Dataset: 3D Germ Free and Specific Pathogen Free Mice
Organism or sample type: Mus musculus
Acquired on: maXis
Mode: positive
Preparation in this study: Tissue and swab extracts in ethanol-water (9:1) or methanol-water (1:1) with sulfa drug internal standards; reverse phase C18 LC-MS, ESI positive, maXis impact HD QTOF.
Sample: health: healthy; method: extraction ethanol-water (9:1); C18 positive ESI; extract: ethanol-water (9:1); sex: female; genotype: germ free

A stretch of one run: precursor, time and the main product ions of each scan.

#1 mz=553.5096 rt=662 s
peak_list:
  82.963: 4
  87.062: 4
  197.948: 4
  217.011: 4
  263.251: 5
  312.232: 5
  313.249: 100
  314.253: 14
  355.928: 5
  550.746: 21
  551.473: 5
  551.746: 18
  553.511: 21

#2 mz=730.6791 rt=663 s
peak_list:
  153.086: 16
  157.156: 27
  177.158: 17
  178.154: 15
  184.115: 17
  184.142: 24
  203.171: 19
  220.174: 20
  243.127: 18
  255.138: 17
  264.235: 16
  316.277: 21
  359.282: 17
  371.756: 18
  418.164: 16
  422.272: 18
  453.459: 17
  553.500: 17
  561.607: 20
  647.314: 15
  668.712: 16
  670.753: 17
  686.588: 38
  687.593: 16
  727.614: 55
  728.651: 23
  729.160: 29
  730.685: 100

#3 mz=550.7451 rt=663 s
peak_list:
  91.078: 6
  115.991: 6
  133.119: 6
  142.968: 5
  161.197: 8
  167.142: 5
  185.155: 8
  199.037: 5
  200.912: 6
  208.932: 5
  218.158: 6
  219.116: 6
  263.251: 11
  267.172: 6
  273.034: 7
  299.059: 6
  313.248: 100
  314.123: 6
  314.252: 11
  317.250: 7
  372.254: 7
  385.266: 7
  485.455: 5
  540.129: 6
  547.573: 6
  548.465: 7
  548.628: 5
  550.747: 66

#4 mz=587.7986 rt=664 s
peak_list:
  104.055: 3
  117.149: 4
  140.967: 3
  169.121: 3
  185.191: 3
  188.122: 4
  196.950: 3
  199.200: 3
  216.147: 4
  219.165: 4
  235.092: 3
  239.266: 3
  241.226: 5
  260.248: 4
  283.188: 4
  295.351: 3
  311.264: 4
  315.209: 3
  335.396: 4
  366.330: 3
  375.374: 4
  376.943: 5
  416.822: 4
  479.548: 3
  526.076: 4
  568.314: 4
  585.183: 3
  587.801: 100

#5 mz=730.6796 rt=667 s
peak_list:
  157.162: 9
  157.191: 9
  193.138: 7
  221.125: 7
  235.214: 7
  255.140: 7
  260.235: 8
  264.059: 7
  279.142: 9
  287.231: 8
  311.919: 7
  312.284: 7
  353.312: 7
  355.310: 7
  431.341: 7
  467.314: 7
  512.458: 8
  578.486: 7
  597.081: 6
  616.636: 7
  618.527: 6
  622.545: 8
  641.532: 8
  684.584: 8
  686.584: 10
  727.627: 11
  728.664: 29
  730.679: 100

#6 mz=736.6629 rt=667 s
peak_list:
  165.131: 17
  184.112: 23
  184.931: 26
  186.168: 15
  193.125: 17
  195.144: 22
  200.997: 15
  203.185: 15
  204.178: 16
  218.208: 17
  221.128: 29
  239.143: 22
  255.137: 15
  293.233: 21
  334.213: 15
  428.415: 15
  501.286: 16
  569.532: 18
  569.921: 14
  623.526: 22
  675.612: 21
  676.643: 20
  678.739: 14
  732.674: 18
  733.650: 38
  734.146: 20
  734.672: 100
  736.665: 73

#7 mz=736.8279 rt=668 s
peak_list:
  122.069: 29
  177.168: 23
  184.154: 25
  190.985: 21
  203.218: 24
  221.178: 26
  239.196: 96
  256.199: 31
  257.212: 49
  276.228: 23
  279.247: 25
  286.069: 21
  315.216: 20
  352.273: 20
  369.394: 22
  371.923: 20
  387.235: 22
  435.468: 22
  463.236: 24
  465.206: 23
  477.531: 21
  492.559: 21
  565.617: 25
  675.760: 21
  733.810: 94
  734.309: 41
  734.828: 90
  736.827: 100

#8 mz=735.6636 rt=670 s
peak_list:
  107.122: 15
  121.078: 10
  165.126: 21
  177.132: 13
  184.120: 18
  185.126: 14
  193.128: 27
  221.134: 23
  225.986: 13
  233.128: 12
  235.138: 11
  237.132: 16
  239.143: 72
  240.149: 17
  257.157: 17
  269.310: 11
  315.256: 11
  391.375: 12
  429.330: 11
  446.747: 10
  621.496: 11
  623.517: 15
  673.596: 12
  675.624: 23
  731.700: 25
  732.690: 19
  733.651: 43
  735.660: 100

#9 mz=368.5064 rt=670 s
peak_list:
  124.151: 55
  139.077: 43
  184.213: 37
  184.929: 34
  207.149: 19
  267.105: 44
  283.170: 29
  283.193: 24
  314.855: 32
  324.401: 100
  325.402: 40
  349.400: 18
  366.453: 38

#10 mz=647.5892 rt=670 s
peak_list:
  107.990: 12
  154.129: 6
  165.993: 7
  178.096: 6
  190.046: 6
  190.178: 7
  206.960: 7
  211.101: 6
  256.886: 6
  264.331: 10
  300.230: 8
  304.229: 6
  361.979: 7
  392.343: 6
  393.353: 7
  465.243: 9
  483.113: 6
  490.464: 10
  491.460: 7
  523.186: 7
  528.538: 7
  587.682: 16
  588.683: 11
  607.265: 11
  645.634: 10
  645.678: 7
  645.764: 6
  647.588: 100

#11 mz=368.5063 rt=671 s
peak_list:
  82.966: 41
  107.110: 18
  123.143: 24
  125.996: 27
  138.932: 27
  140.931: 27
  165.111: 30
  181.811: 30
  184.927: 40
  185.939: 23
  197.088: 29
  203.117: 22
  242.153: 19
  293.203: 30
  303.214: 17
  322.385: 28
  323.228: 31
  324.399: 100
  325.398: 80
  326.033: 22
  326.396: 27
  333.245: 20
  337.398: 40
  349.393: 23
  361.122: 18
  364.909: 13
  366.738: 30

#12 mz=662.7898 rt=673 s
peak_list:
  247.309: 9
  249.176: 12
  275.145: 11
  286.950: 10
  287.291: 9
  291.000: 10
  293.317: 10
  295.320: 10
  297.034: 11
  321.377: 10
  335.370: 9
  377.797: 9
  393.465: 9
  400.907: 10
  405.474: 11
  421.516: 8
  438.434: 10
  448.097: 8
  448.491: 9
  478.520: 9
  532.721: 9
  550.612: 10
  551.610: 13
  591.184: 9
  601.692: 9
  605.710: 10
  660.800: 10
  662.791: 100

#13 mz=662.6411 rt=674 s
peak_list:
  87.069: 8
  131.065: 9
  141.006: 8
  158.994: 11
  183.130: 8
  189.151: 8
  196.911: 9
  200.911: 8
  207.235: 8
  234.204: 10
  272.021: 9
  275.974: 8
  277.257: 8
  280.230: 9
  305.069: 12
  308.181: 9
  335.324: 10
  337.234: 8
  345.702: 8
  416.335: 10
  420.399: 12
  458.778: 8
  550.497: 27
  551.506: 13
  551.523: 18
  585.688: 8
  593.170: 9
  662.645: 100

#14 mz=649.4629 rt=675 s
peak_list:
  97.065: 7
  113.130: 7
  177.124: 8
  196.993: 7
  199.119: 9
  211.058: 9
  213.073: 21
  264.268: 11
  276.169: 7
  283.324: 9
  286.144: 13
  304.150: 11
  322.162: 17
  433.399: 7
  434.283: 11
  462.273: 7
  477.317: 11
  531.462: 9
  534.712: 7
  535.317: 12
  537.337: 26
  538.336: 8
  587.554: 7
  588.426: 8
  589.437: 11
  646.489: 8
  647.443: 75
  649.462: 100

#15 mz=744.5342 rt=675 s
peak_list:
  151.901: 10
  167.108: 10
  184.069: 10
  196.865: 9
  200.122: 11
  229.138: 20
  239.064: 12
  251.091: 9
  259.165: 10
  260.123: 10
  289.209: 10
  308.140: 10
  316.762: 11
  327.084: 10
  327.181: 11
  337.165: 10
  355.816: 10
  396.206: 10
  423.270: 10
  445.408: 10
  473.393: 11
  476.351: 10
  571.362: 10
  655.441: 10
  668.457: 11
  683.523: 13
  742.527: 23
  744.533: 100

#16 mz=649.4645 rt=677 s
peak_list:
  80.948: 3
  152.041: 3
  167.070: 4
  209.200: 3
  211.060: 3
  213.077: 10
  229.077: 10
  253.071: 3
  274.794: 3
  320.187: 3
  408.184: 3
  423.203: 5
  471.175: 3
  476.319: 3
  477.307: 4
  521.581: 3
  535.323: 5
  537.339: 14
  538.357: 4
  539.358: 4
  557.189: 3
  587.411: 3
  587.556: 3
  589.448: 5
  590.453: 4
  646.422: 3
  647.449: 32
  649.464: 100

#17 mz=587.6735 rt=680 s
peak_list:
  108.002: 14
  169.047: 9
  200.901: 10
  209.118: 10
  233.078: 10
  245.161: 10
  250.976: 11
  279.145: 11
  295.244: 11
  308.078: 10
  327.321: 13
  344.846: 10
  359.240: 11
  381.330: 14
  383.056: 9
  387.332: 11
  421.161: 9
  429.348: 10
  447.072: 10
  459.430: 9
  483.442: 12
  536.476: 10
  544.597: 9
  553.424: 9
  565.992: 12
  585.681: 9
  585.732: 12
  587.674: 100

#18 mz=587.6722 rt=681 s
peak_list:
  91.002: 11
  93.068: 15
  123.140: 14
  135.029: 11
  157.163: 11
  175.178: 13
  176.103: 11
  206.942: 13
  209.115: 11
  216.971: 20
  219.098: 12
  245.130: 11
  248.986: 10
  254.877: 11
  273.247: 11
  279.247: 13
  301.072: 12
  313.739: 10
  374.154: 14
  431.034: 10
  459.234: 11
  517.536: 11
  530.616: 11
  531.431: 12
  541.534: 14
  585.590: 12
  585.652: 17
  587.674: 100

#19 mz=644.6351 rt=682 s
peak_list:
  93.093: 24
  126.004: 23
  133.114: 23
  149.095: 24
  183.103: 27
  193.090: 33
  195.113: 35
  206.179: 24
  213.123: 90
  227.001: 24
  229.115: 28
  231.135: 33
  242.900: 25
  271.177: 25
  297.040: 26
  323.293: 27
  391.359: 51
  403.152: 24
  531.518: 24
  531.569: 26
  535.434: 100
  577.552: 24
  587.553: 32
  587.683: 23
  641.049: 24
  641.685: 24
  642.036: 37
  644.629: 37

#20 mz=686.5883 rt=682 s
peak_list:
  90.077: 52
  105.014: 42
  117.115: 76
  158.943: 42
  178.158: 66
  200.163: 47
  214.200: 62
  216.968: 58
  273.312: 45
  284.977: 51
  310.280: 39
  315.353: 50
  316.767: 48
  348.310: 40
  353.042: 56
  369.313: 42
  423.399: 50
  430.790: 45
  439.020: 39
  439.687: 45
  443.325: 41
  459.387: 50
  464.772: 41
  478.945: 47
  546.584: 53
  615.725: 40
  664.061: 50
  686.590: 100

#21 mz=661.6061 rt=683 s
peak_list:
  123.115: 9
  125.124: 9
  140.934: 9
  141.014: 10
  162.111: 10
  169.093: 10
  183.136: 11
  185.013: 9
  195.162: 9
  218.127: 9
  221.260: 10
  241.093: 9
  268.143: 11
  269.157: 9
  277.144: 9
  284.315: 11
  307.313: 10
  310.902: 9
  449.380: 10
  477.410: 25
  478.422: 14
  489.416: 10
  549.452: 23
  550.447: 12
  551.447: 11
  658.648: 10
  659.681: 11
  661.603: 100

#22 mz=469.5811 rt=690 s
peak_list:
  84.113: 85
  125.136: 84
  155.029: 70
  161.090: 61
  176.138: 58
  184.967: 58
  188.107: 78
  193.169: 68
  223.069: 62
  238.213: 88
  239.258: 59
  243.040: 70
  273.915: 100
  283.099: 67
  285.016: 70
  298.278: 64
  301.276: 62
  311.708: 62
  329.380: 80
  350.422: 65
  353.425: 67
  371.341: 85
  401.266: 88
  401.434: 94
  427.441: 99
  433.178: 75
  439.341: 77
  466.765: 64

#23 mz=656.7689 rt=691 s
peak_list:
  135.060: 29
  163.064: 17
  195.152: 17
  197.171: 16
  213.103: 18
  218.025: 19
  218.181: 18
  219.018: 24
  219.177: 19
  226.176: 18
  264.235: 20
  293.349: 17
  335.287: 16
  371.317: 31
  416.421: 17
  438.439: 16
  444.346: 18
  517.651: 16
  545.592: 18
  546.607: 29
  547.612: 18
  587.244: 19
  592.741: 17
  614.772: 18
  654.660: 30
  654.702: 17
  654.808: 18
  656.766: 100

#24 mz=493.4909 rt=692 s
peak_list:
  121.040: 6
  128.090: 5
  140.074: 5
  163.036: 5
  176.828: 5
  184.924: 6
  205.209: 5
  223.178: 5
  229.130: 7
  252.928: 5
  269.193: 29
  270.192: 10
  271.201: 5
  282.037: 6
  298.044: 6
  301.196: 5
  318.862: 6
  330.333: 7
  364.871: 6
  372.245: 6
  381.341: 83
  382.342: 16
  383.344: 7
  426.882: 5
  472.405: 6
  491.415: 11
  491.490: 5
  493.493: 100

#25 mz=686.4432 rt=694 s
peak_list:
  80.950: 37
  138.141: 37
  138.906: 37
  140.905: 33
  140.985: 32
  182.904: 33
  209.784: 41
  225.068: 33
  235.062: 36
  266.901: 33
  268.081: 34
  286.160: 42
  287.196: 35
  289.140: 35
  327.017: 35
  342.043: 36
  359.303: 36
  372.792: 35
  400.290: 46
  431.112: 33
  439.135: 35
  481.304: 43
  487.082: 37
  621.416: 34
  621.770: 40
  641.489: 42
  651.694: 39
  686.434: 100

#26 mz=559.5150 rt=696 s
peak_list:
  87.043: 10
  90.979: 9
  120.867: 9
  141.058: 10
  169.053: 20
  181.080: 9
  184.889: 9
  198.918: 12
  200.950: 16
  205.120: 8
  206.903: 12
  216.923: 9
  226.118: 8
  239.151: 9
  261.170: 9
  271.115: 10
  278.689: 12
  282.930: 10
  283.117: 9
  283.291: 9
  350.825: 9
  383.308: 12
  429.284: 9
  443.038: 12
  491.813: 8
  552.650: 9
  557.489: 13
  559.515: 100

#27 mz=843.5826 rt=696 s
peak_list:
  87.045: 81
  184.075: 51
  200.120: 67
  226.955: 54
  227.100: 43
  227.130: 50
  240.093: 53
  269.103: 44
  292.981: 55
  309.234: 42
  317.932: 45
  331.138: 43
  353.889: 60
  356.710: 47
  357.229: 49
  377.056: 44
  404.984: 47
  442.761: 49
  491.042: 45
  504.015: 46
  626.910: 52
  639.007: 44
  755.371: 53
  756.469: 60
  759.501: 43
  761.619: 59
  784.575: 100
  841.610: 49

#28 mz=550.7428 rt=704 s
peak_list:
  82.962: 9
  90.998: 12
  129.057: 11
  149.010: 13
  157.115: 11
  163.038: 11
  163.150: 12
  177.153: 11
  185.833: 14
  185.925: 11
  206.933: 13
  231.140: 11
  305.262: 14
  313.247: 11
  357.216: 10
  366.196: 10
  369.185: 11
  403.429: 15
  416.499: 10
  434.306: 10
  481.363: 11
  489.546: 11
  521.152: 13
  530.946: 12
  547.445: 10
  547.547: 11
  547.603: 10
  550.737: 100

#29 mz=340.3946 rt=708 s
peak_list:
  109.101: 11
  184.988: 6
  220.957: 10
  234.128: 13
  239.807: 8
  240.232: 12
  295.188: 9
  296.300: 10
  301.137: 10
  302.076: 13
  326.173: 14
  338.388: 13
  340.393: 100

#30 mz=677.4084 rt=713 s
peak_list:
  177.086: 20
  206.889: 15
  206.920: 15
  226.951: 13
  233.049: 13
  233.152: 16
  252.919: 14
  253.270: 15
  261.055: 18
  315.191: 14
  337.222: 14
  343.216: 12
  358.139: 13
  369.888: 13
  380.989: 16
  407.047: 13
  434.184: 15
  496.839: 17
  511.137: 13
  551.330: 22
  570.039: 13
  575.468: 13
  609.356: 14
  632.404: 23
  644.639: 14
  675.469: 18
  675.511: 32
  677.405: 100

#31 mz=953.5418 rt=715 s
peak_list:
  163.121: 15
  258.166: 17
  267.144: 14
  284.343: 14
  336.135: 14
  415.183: 14
  517.928: 17
  527.298: 17
  563.227: 100
  564.232: 52
  565.234: 26
  569.295: 15
  619.057: 19
  619.289: 76
  620.293: 23
  675.354: 70
  675.448: 14
  676.360: 22
  711.306: 20
  712.291: 14
  729.291: 49
  730.300: 23
  730.929: 16
  731.411: 46
  732.412: 38
  785.345: 23
  949.623: 18
  951.707: 14

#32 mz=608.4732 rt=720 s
peak_list:
  87.051: 12
  88.083: 10
  178.075: 9
  191.113: 12
  209.103: 7
  213.028: 10
  223.114: 8
  280.333: 11
  281.012: 12
  284.841: 11
  301.314: 7
  327.254: 8
  342.363: 9
  344.360: 11
  385.287: 8
  474.328: 9
  487.406: 8
  489.326: 9
  533.438: 8
  537.357: 10
  565.518: 9
  571.239: 9
  571.358: 8
  605.437: 16
  605.469: 9
  605.532: 9
  606.453: 7
  608.475: 100

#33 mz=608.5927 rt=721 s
peak_list:
  87.068: 5
  157.135: 4
  165.185: 5
  175.146: 4
  181.140: 4
  213.084: 4
  215.118: 5
  217.108: 5
  255.276: 4
  261.071: 5
  271.049: 5
  282.349: 4
  305.078: 4
  332.348: 4
  333.037: 6
  334.268: 4
  344.970: 4
  348.001: 4
  405.820: 6
  413.195: 4
  530.488: 4
  534.498: 4
  553.173: 5
  563.569: 5
  588.541: 5
  596.281: 5
  605.521: 4
  608.591: 100

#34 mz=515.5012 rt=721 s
peak_list:
  80.971: 12
  106.999: 12
  107.999: 17
  111.080: 9
  139.116: 13
  155.155: 10
  177.114: 10
  178.054: 11
  184.942: 11
  242.911: 12
  243.916: 12
  247.134: 12
  283.336: 12
  284.336: 11
  325.300: 14
  336.896: 13
  342.081: 11
  343.310: 10
  345.276: 11
  355.282: 26
  387.336: 13
  389.283: 11
  405.180: 10
  474.486: 11
  513.172: 11
  513.534: 10
  513.572: 18
  515.499: 100

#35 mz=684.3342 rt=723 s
peak_list:
  118.133: 27
  149.070: 49
  221.132: 40
  222.930: 26
  225.090: 33
  239.138: 41
  240.141: 54
  261.005: 25
  265.923: 26
  285.061: 50
  299.118: 32
  341.092: 71
  343.057: 31
  355.137: 54
  356.140: 30
  357.136: 45
  359.095: 100
  361.094: 87
  373.163: 31
  385.347: 27
  401.063: 35
  419.057: 28
  429.169: 82
  430.183: 45
  431.165: 30
  441.305: 29
  682.639: 26
  682.758: 30

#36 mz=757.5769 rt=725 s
peak_list:
  61.077: 19
  115.966: 17
  175.109: 21
  193.025: 15
  206.081: 17
  226.950: 30
  233.181: 16
  255.147: 14
  277.107: 18
  280.166: 17
  297.159: 15
  298.868: 15
  301.171: 17
  343.936: 17
  349.265: 15
  396.838: 17
  401.174: 15
  424.944: 17
  455.753: 20
  471.417: 16
  523.004: 19
  532.856: 17
  553.990: 16
  572.921: 15
  645.457: 23
  699.602: 15
  754.331: 15
  757.572: 100

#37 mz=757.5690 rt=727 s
peak_list:
  118.095: 9
  164.995: 9
  184.078: 17
  191.025: 8
  200.120: 9
  244.956: 9
  261.835: 8
  269.811: 8
  270.991: 9
  273.149: 9
  283.917: 9
  291.110: 8
  320.151: 8
  345.071: 8
  355.079: 8
  366.253: 10
  372.220: 11
  392.800: 8
  421.221: 8
  432.127: 10
  493.415: 8
  503.097: 8
  503.329: 10
  504.150: 9
  519.140: 8
  526.408: 9
  605.476: 8
  757.568: 100

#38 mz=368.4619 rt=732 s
peak_list:
  82.950: 15
  82.965: 15
  85.112: 16
  95.097: 15
  102.104: 22
  133.115: 22
  165.140: 18
  176.086: 15
  194.852: 16
  213.164: 20
  241.215: 17
  249.184: 14
  252.262: 17
  256.094: 19
  272.133: 20
  276.023: 27
  284.325: 16
  293.066: 21
  317.270: 10
  324.361: 100
  325.362: 23
  326.162: 12
  326.378: 22
  349.344: 23
  352.430: 12
  360.134: 11
  364.930: 12
  366.314: 14

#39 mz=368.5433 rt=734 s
peak_list:
  45.027: 89
  91.003: 89
  95.120: 62
  106.076: 100
  109.134: 77
  160.080: 75
  173.842: 52
  215.199: 62
  233.087: 63
  290.079: 62
  294.276: 51
  295.242: 54
  299.373: 54
  329.197: 39
  338.928: 32
  361.131: 56
  367.000: 56

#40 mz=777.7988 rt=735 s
peak_list:
  111.083: 17
  146.080: 15
  147.023: 14
  176.016: 18
  186.182: 13
  206.953: 14
  216.994: 15
  223.170: 17
  247.194: 12
  248.060: 14
  249.161: 12
  267.177: 23
  285.191: 23
  296.244: 19
  313.298: 14
  323.265: 12
  341.348: 13
  359.260: 14
  361.143: 13
  465.479: 14
  477.163: 14
  538.992: 12
  629.221: 13
  760.828: 13
  773.831: 19
  775.784: 74
  775.860: 22
  777.797: 100

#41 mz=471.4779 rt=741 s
peak_list:
  80.979: 24
  82.973: 12
  91.010: 16
  119.011: 11
  133.042: 14
  135.045: 14
  138.105: 11
  139.104: 16
  151.195: 16
  159.017: 13
  176.118: 15
  184.944: 23
  219.135: 21
  242.922: 17
  287.269: 12
  297.193: 16
  301.990: 16
  318.107: 17
  318.855: 16
  335.304: 21
  341.334: 16
  362.308: 18
  373.105: 15
  427.358: 14
  430.892: 11
  433.144: 14
  469.531: 16
  471.479: 100

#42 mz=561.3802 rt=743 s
peak_list:
  90.988: 14
  135.014: 12
  138.927: 15
  141.103: 13
  144.101: 13
  163.013: 24
  177.108: 12
  210.996: 15
  221.126: 10
  241.061: 12
  252.995: 14
  293.028: 11
  296.900: 11
  303.181: 11
  323.182: 14
  330.871: 13
  351.040: 13
  378.195: 11
  386.213: 11
  457.326: 11
  477.452: 17
  515.364: 39
  554.180: 11
  558.540: 19
  559.437: 45
  559.509: 10
  559.575: 100
  561.383: 96

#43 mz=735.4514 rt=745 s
peak_list:
  206.132: 16
  226.950: 16
  234.934: 19
  242.297: 14
  243.289: 12
  273.189: 15
  281.028: 12
  288.349: 12
  293.977: 12
  300.805: 12
  309.133: 12
  330.987: 13
  331.139: 16
  344.141: 12
  344.175: 15
  347.013: 15
  347.183: 13
  362.925: 11
  373.994: 12
  378.301: 12
  385.007: 13
  430.942: 11
  540.929: 13
  546.965: 15
  559.472: 13
  733.486: 11
  733.562: 12
  735.452: 100

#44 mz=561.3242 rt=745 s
peak_list:
  125.018: 14
  132.122: 12
  132.987: 15
  158.965: 13
  184.891: 16
  205.023: 13
  216.915: 12
  216.956: 13
  239.979: 12
  252.989: 13
  286.900: 13
  287.162: 14
  297.131: 14
  298.348: 12
  323.157: 13
  359.216: 14
  369.067: 12
  421.230: 14
  443.223: 12
  469.321: 14
  479.300: 14
  516.201: 16
  546.537: 12
  548.063: 15
  558.449: 17
  559.384: 31
  559.515: 88
  561.327: 100

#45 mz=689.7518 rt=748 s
peak_list:
  89.094: 8
  106.992: 10
  149.041: 7
  183.028: 10
  221.233: 8
  227.031: 13
  227.214: 8
  252.963: 7
  271.079: 7
  279.017: 7
  299.081: 8
  326.886: 11
  357.143: 10
  357.414: 9
  358.283: 8
  371.299: 10
  410.410: 9
  412.503: 8
  430.474: 8
  446.843: 8
  495.163: 8
  495.451: 7
  507.592: 8
  577.591: 12
  685.686: 7
  686.689: 20
  687.699: 10
  689.750: 100

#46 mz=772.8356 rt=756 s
peak_list:
  135.065: 15
  149.076: 15
  153.929: 14
  163.055: 14
  209.031: 18
  216.048: 14
  217.002: 13
  227.254: 13
  231.103: 15
  244.255: 14
  297.179: 14
  335.341: 26
  349.385: 14
  391.417: 27
  397.058: 13
  414.414: 13
  429.438: 14
  437.132: 13
  453.324: 13
  507.294: 21
  513.547: 13
  560.716: 14
  565.618: 14
  601.730: 14
  639.819: 15
  752.348: 14
  770.529: 13
  772.840: 100

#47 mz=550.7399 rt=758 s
peak_list:
  138.932: 11
  147.013: 11
  155.097: 13
  158.994: 17
  176.098: 10
  192.046: 12
  196.903: 11
  203.071: 10
  205.088: 11
  216.965: 10
  313.246: 13
  328.318: 16
  329.064: 11
  332.981: 12
  333.925: 13
  349.182: 11
  357.219: 11
  381.066: 11
  385.269: 11
  397.242: 11
  417.472: 11
  422.303: 11
  453.284: 12
  465.470: 11
  469.334: 14
  485.440: 13
  510.463: 13
  550.740: 100

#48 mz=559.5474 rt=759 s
peak_list:
  90.983: 27
  106.971: 21
  107.977: 28
  135.015: 52
  158.976: 27
  177.082: 19
  184.912: 34
  187.154: 23
  200.971: 20
  215.055: 25
  216.937: 42
  218.930: 22
  226.969: 20
  254.838: 19
  269.263: 19
  283.080: 33
  283.284: 20
  357.169: 26
  368.279: 22
  371.199: 30
  389.230: 19
  427.199: 20
  469.340: 21
  515.352: 22
  516.342: 25
  536.383: 29
  557.467: 23
  559.547: 100

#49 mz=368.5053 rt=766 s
peak_list:
  54.065: 13
  90.995: 15
  121.126: 15
  123.070: 19
  128.015: 11
  140.999: 21
  151.066: 12
  163.038: 19
  172.889: 17
  176.098: 16
  183.224: 18
  185.017: 15
  185.236: 19
  188.157: 18
  206.117: 15
  208.143: 14
  256.930: 18
  258.976: 15
  271.879: 17
  302.217: 24
  303.213: 15
  314.851: 20
  324.393: 100
  325.401: 19
  338.413: 16
  340.230: 18
  351.428: 11
  352.842: 18

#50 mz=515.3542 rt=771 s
peak_list:
  107.970: 16
  120.988: 16
  124.088: 15
  135.007: 13
  140.972: 11
  148.980: 11
  158.964: 14
  160.950: 11
  176.066: 17
  233.188: 11
  242.842: 11
  243.127: 11
  258.280: 18
  258.958: 12
  262.073: 13
  273.789: 11
  289.102: 18
  291.052: 12
  319.194: 12
  319.909: 17
  343.216: 12
  347.012: 12
  365.265: 13
  371.162: 12
  381.807: 13
  451.445: 13
  475.009: 12
  515.357: 100

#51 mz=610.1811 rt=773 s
peak_list:
  122.074: 13
  123.133: 12
  149.045: 20
  212.177: 13
  218.915: 14
  221.083: 30
  222.083: 15
  239.093: 26
  240.094: 12
  267.036: 11
  267.996: 20
  268.975: 14
  281.048: 25
  282.052: 12
  284.734: 12
  285.011: 39
  299.061: 23
  300.058: 19
  311.294: 11
  355.069: 100
  356.071: 31
  357.068: 29
  359.196: 12
  362.996: 12
  400.982: 18
  415.035: 28
  505.046: 12
  582.376: 14
